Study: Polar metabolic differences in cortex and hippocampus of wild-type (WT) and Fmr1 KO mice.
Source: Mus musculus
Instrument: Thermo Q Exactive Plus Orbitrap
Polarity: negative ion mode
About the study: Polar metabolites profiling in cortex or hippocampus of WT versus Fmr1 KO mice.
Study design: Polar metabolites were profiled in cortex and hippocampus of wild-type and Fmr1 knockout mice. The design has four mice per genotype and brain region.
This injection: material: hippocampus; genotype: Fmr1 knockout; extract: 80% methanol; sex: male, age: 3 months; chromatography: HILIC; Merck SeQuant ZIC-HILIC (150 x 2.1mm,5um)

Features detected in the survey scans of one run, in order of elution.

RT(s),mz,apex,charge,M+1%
531,521.133,1.6e5,1,31
532,147.042,2.9e5,-,-
532,126.030,1.1e5,-,-
532,397.130,6.1e4,-,-
532,294.052,5.6e4,-,-
532,282.944,5.6e4,-,-
532,304.060,4.6e4,-,-
533,157.033,3.4e5,-,-
533,129.091,2.6e5,-,-
533,113.043,1.8e5,-,-
533,95.960,1.4e5,-,-
533,114.055,1.3e5,-,-
533,315.069,9.6e4,-,-
533,286.061,7.6e4,-,-
533,664.190,5.9e4,-,-
533,572.162,3.7e4,-,-
533,460.025,3.1e4,-,-
534,329.112,2.2e5,-,-
534,186.025,1.7e5,-,-
534,168.042,1.7e5,-,-
534,173.081,1.6e5,-,-
534,94.037,1.5e5,-,-
534,357.107,1.2e5,-,-
534,397.115,8.3e4,-,-
534,498.044,7.6e4,-,-
534,337.077,4.8e4,-,-
535,315.081,1.9e5,1,12
536,196.022,3.1e5,-,-
536,343.076,2.5e5,1,19
536,70.028,1.5e5,-,-
536,278.529,9.2e4,-,-
536,115.039,8.9e4,-,-
536,315.096,6.7e4,-,-
536,532.155,5.3e4,-,-
536,331.046,5.2e4,-,-
536,243.075,4.9e4,-,-
536,623.040,4.7e4,-,-
536,273.058,4.6e4,-,-
536,343.064,9.2e4,-,-
537,96.992,2.6e5,-,-
